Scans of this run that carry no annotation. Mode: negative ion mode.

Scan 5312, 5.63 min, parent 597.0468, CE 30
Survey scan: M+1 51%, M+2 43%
69.2138 10
71.5167 10
73.6503 11
75.0475 10
93.7212 10
116.9292 100
127.5051 12
221.5996 11
504.4896 13

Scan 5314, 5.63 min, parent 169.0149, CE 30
125.0256 62
132.8688 23
134.8662 100
169.0141 67

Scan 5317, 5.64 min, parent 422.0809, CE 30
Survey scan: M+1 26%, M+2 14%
55.0974 16
61.9886 100
76.4204 17
96.1935 17
197.2397 18
215.7860 17

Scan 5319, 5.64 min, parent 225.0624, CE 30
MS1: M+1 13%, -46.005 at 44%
65.2921 100
75.2619 90
157.2372 97

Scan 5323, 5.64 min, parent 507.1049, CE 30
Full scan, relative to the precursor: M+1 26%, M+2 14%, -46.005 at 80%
55.7681 5
110.2250 5
461.0995 100
462.1016 15

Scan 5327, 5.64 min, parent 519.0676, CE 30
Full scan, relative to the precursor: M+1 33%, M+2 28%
82.0879 26
105.0835 23
347.0114 41
348.0135 37
349.0123 100

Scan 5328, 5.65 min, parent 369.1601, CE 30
50.0253 88
94.9619 91
100.9331 88
152.9893 86
168.9920 100
333.3349 86

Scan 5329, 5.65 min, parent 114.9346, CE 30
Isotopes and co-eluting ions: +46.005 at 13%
43.0146 3
71.0142 5
112.0679 3
114.9347 100

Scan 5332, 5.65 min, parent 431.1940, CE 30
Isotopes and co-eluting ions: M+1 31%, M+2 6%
116.9285 7
118.0479 5
120.0377 5
162.9169 14
178.9114 28
413.1852 10
431.1944 100

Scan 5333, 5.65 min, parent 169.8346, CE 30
125.0250 45
132.8679 38
134.8659 100
169.8346 47

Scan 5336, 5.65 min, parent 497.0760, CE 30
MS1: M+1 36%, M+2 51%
274.8831 6
347.0154 5
461.0994 100
462.1010 16

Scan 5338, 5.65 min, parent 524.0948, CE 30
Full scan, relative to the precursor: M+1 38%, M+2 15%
61.9885 100
115.0781 7
333.1093 8
391.2373 32
392.2379 12
469.2145 12
484.4562 8

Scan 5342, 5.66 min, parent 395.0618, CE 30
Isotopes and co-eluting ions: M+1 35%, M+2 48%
60.0067 85
62.5387 83
86.0238 100
179.3163 82
185.7354 76
250.1084 94

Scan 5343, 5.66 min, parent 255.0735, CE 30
77.4353 99
83.8460 89
103.8352 93
108.8174 90
111.5226 98
146.7983 100

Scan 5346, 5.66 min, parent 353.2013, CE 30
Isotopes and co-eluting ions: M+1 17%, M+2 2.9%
96.9604 4
353.2014 100

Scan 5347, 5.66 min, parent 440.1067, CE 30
269.0356 100
294.2185 68
397.1501 82

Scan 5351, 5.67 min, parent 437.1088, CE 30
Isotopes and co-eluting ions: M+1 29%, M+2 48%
180.8839 4
269.0349 100
270.0361 7
401.1317 5

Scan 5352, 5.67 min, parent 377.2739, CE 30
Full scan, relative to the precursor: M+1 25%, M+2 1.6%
53.6545 84
88.9363 86
98.1295 83
140.9406 100
349.4388 96
360.5474 93

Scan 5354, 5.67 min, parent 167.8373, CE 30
41.2371 8
44.4560 7
49.3646 7
50.2772 7
50.3473 7
86.7469 7
132.8684 100
167.8376 33

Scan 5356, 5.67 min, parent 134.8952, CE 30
134.0476 1
134.8679 5
134.8953 100
134.9169 1
134.9223 1
134.9399 1

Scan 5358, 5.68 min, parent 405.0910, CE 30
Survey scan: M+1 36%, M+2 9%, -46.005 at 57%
67.9510 27
109.2888 28
226.9879 100
269.0363 85

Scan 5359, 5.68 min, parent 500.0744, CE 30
58.8911 31
61.9883 39
65.8993 29
85.9869 32
116.9292 100
171.0119 32
187.1142 31
231.0161 60
439.0237 90
455.0173 47
465.0435 36
472.0206 96

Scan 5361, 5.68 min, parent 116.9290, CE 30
99.9262 2
116.9291 100

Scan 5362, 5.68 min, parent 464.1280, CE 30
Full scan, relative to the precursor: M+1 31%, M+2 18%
61.9887 100
419.0551 4

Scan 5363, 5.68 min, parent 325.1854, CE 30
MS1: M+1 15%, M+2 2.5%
65.0319 1
106.8564 1
142.0506 1
218.0569 1
233.9527 1
325.1857 100

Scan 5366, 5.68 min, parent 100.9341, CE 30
59.0141 1
73.0299 2
100.9341 100

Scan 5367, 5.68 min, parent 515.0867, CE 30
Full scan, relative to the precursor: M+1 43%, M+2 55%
347.0125 100
348.0131 12
461.0981 20

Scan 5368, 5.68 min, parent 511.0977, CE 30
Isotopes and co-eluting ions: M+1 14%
54.4916 28
159.8382 37
183.6092 34
240.3703 30
325.0490 100

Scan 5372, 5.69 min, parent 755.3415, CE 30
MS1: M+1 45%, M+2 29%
83.0735 8
209.0575 8
279.2343 33
340.3335 8
353.2013 100
495.6838 10

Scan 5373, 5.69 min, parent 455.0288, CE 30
98.1203 8
100.9343 14
116.9289 8
325.1867 14
391.2358 100
409.2463 84

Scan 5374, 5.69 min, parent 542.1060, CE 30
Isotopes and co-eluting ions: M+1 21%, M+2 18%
61.9886 100
105.9788 9
120.9282 10
123.1513 11

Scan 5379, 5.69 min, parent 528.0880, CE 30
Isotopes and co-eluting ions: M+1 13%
61.6867 10
61.9886 100
63.2211 10
71.5627 10
77.1919 10
81.7010 10
213.6441 11
391.2331 13

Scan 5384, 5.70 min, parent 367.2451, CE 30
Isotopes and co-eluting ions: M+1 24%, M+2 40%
73.1730 81
152.8798 76
245.4208 100
253.4166 73
298.8075 68

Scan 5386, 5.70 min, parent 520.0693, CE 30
100.8885 12
116.9289 61
117.9299 14
150.1644 10
294.2054 10
308.3474 11
325.1847 20
348.0158 20
349.0116 76
350.0144 41
351.0074 21
388.9697 100
463.1027 18
484.0580 31

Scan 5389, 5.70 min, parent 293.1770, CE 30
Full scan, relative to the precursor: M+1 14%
96.9608 17
220.1482 15
221.1550 45
236.1068 41
293.1800 100

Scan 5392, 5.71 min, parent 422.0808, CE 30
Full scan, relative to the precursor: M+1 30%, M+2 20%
54.8245 39
61.9887 100
80.6631 27
103.7221 27
112.1679 31

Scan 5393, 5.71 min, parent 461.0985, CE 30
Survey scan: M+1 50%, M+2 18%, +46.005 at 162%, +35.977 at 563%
329.0006 38
347.0105 13
443.0888 9
461.1001 100

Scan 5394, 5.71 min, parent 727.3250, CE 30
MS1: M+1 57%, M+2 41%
152.9967 5
311.2967 11
325.1855 100
326.1897 6

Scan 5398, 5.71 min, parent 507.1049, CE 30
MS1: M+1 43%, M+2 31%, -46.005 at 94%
58.0057 5
190.8176 5
461.0996 100
462.1023 15

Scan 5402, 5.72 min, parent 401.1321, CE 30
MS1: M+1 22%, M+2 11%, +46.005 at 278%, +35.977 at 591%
251.0250 6
269.0347 100
270.0353 7

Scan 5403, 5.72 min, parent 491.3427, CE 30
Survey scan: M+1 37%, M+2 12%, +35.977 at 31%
433.2652 100
434.2689 13

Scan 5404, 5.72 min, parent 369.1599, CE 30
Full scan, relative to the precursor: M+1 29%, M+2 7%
51.5109 86
54.8157 90
63.1457 85
96.6895 88
178.7952 100
306.4607 94

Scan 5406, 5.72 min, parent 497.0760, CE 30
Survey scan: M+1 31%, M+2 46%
100.9345 7
116.9287 4
274.8827 7
347.0174 4
461.1000 100
462.1004 16

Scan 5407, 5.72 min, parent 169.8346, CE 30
125.0254 25
132.8680 39
134.8658 100
161.1185 6
169.8353 32

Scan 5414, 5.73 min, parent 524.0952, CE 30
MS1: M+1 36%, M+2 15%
61.9885 100
70.0104 9
160.9766 9
207.9463 10
391.2359 48
392.2395 15
414.9335 10
469.2116 10
495.4625 9

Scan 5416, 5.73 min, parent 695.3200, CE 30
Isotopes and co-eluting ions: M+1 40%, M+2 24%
279.2338 6
293.1803 100
294.1834 6

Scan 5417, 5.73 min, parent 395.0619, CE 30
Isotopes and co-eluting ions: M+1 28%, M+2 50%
55.8073 67
63.6975 55
101.4217 66
177.3026 75
180.8923 90
326.1916 100
369.1618 69

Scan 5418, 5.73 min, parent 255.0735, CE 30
135.1773 97
166.1997 100

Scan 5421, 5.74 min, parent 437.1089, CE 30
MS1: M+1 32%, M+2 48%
116.9290 5
120.9606 19
256.9915 4
269.0350 100
269.0711 6
270.0358 10
401.1331 6

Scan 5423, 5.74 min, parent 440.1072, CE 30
60.0897 38
89.9347 40
144.8302 38
269.0341 100
270.0347 52
271.0339 57

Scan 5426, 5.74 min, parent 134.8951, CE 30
134.0479 1
134.8679 5
134.8953 100
134.9169 1
134.9225 1
134.9401 1

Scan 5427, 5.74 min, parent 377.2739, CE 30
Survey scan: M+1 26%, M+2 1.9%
91.0874 50
93.9884 47
293.1806 100
313.9323 57
357.8981 49

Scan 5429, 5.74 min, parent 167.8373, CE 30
48.0715 8
50.7004 8
53.6442 7
79.6269 7
82.5446 7
132.8685 100
133.3254 8
134.6054 8
146.3374 9
167.8375 28

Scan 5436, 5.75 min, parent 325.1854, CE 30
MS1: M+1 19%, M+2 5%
325.0841 1
325.1856 100
325.2857 1

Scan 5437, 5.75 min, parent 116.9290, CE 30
73.0299 1
99.9264 2
116.9291 100

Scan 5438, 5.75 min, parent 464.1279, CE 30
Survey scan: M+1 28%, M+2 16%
61.9886 100

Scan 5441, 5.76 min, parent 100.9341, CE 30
59.0141 1
73.0298 2
100.9341 100

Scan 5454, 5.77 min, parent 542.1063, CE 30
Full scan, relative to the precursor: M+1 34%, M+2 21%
61.9887 100
264.2885 9
404.2552 9
479.1724 10
491.3533 9

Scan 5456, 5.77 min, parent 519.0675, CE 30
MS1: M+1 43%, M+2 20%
61.9886 5
63.9264 5
116.9288 46
161.8631 4
300.9524 4
347.0127 29
348.0130 64
349.0101 100
350.0127 24
351.0117 11
414.3433 4
462.1020 8
463.0977 20
464.0974 8
465.0999 4
484.0553 6

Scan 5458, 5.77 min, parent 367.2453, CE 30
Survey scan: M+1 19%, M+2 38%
100.9343 77
112.1163 43
116.9295 100
305.1218 58
331.1048 65

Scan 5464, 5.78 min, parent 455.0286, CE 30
82.7786 8
112.5663 8
179.7206 7
210.5664 8
391.2354 100
409.2463 86

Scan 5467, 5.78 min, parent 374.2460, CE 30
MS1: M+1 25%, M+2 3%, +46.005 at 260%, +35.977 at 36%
164.1535 1
374.2463 100

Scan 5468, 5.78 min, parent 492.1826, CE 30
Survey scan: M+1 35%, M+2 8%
116.9292 14
433.2648 100
433.3366 5
434.2667 54
435.2645 4

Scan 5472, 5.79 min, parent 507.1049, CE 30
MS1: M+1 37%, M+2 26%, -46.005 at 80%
182.8315 5
184.0015 6
461.1000 100
462.0992 13

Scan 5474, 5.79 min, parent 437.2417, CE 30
61.9887 45
120.9607 70
219.2522 6
221.2498 6
265.0430 6
269.0348 100
270.0348 10
274.9510 6
287.0463 6

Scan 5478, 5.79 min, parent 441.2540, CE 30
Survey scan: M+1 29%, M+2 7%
96.9605 4
135.0354 1
191.9216 1
224.2106 1
300.0765 1
441.2552 100

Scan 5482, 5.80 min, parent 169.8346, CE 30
62.0942 7
125.0252 27
132.8689 23
134.8660 100
169.8348 39

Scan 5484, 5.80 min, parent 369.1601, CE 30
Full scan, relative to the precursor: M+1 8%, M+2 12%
92.0639 100
186.2036 92
198.9372 94

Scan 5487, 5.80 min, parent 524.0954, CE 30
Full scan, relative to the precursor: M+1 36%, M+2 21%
61.9886 100
170.1366 7
262.9500 7
335.8835 7
391.2361 45
391.9654 8
392.2390 17

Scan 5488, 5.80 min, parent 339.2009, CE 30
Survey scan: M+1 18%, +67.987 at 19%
67.9505 2
69.0879 2
109.9531 2
339.2009 100

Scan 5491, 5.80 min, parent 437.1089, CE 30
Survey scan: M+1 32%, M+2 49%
61.9886 35
120.9611 8
269.0348 100
270.0364 8
401.1337 7

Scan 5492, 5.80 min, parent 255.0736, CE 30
108.8459 100
111.1113 73
120.0647 88

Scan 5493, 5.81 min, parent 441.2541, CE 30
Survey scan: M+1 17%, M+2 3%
61.9081 2
72.9473 2
96.9608 6
112.9566 2
118.9864 2
169.1523 2
311.8965 2
441.2547 100

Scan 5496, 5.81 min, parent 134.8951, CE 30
134.0480 1
134.8678 6
134.8953 100
134.9169 1
134.9223 1
134.9398 1

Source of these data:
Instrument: Thermo Orbitrap Exploris 120
Study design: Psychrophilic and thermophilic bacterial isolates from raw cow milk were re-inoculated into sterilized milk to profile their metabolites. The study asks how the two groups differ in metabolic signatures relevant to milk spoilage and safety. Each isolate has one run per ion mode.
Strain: isolate A40
Method: negative ion mode
Material: sterilized milk culture
Group: psychrophile
Treatment: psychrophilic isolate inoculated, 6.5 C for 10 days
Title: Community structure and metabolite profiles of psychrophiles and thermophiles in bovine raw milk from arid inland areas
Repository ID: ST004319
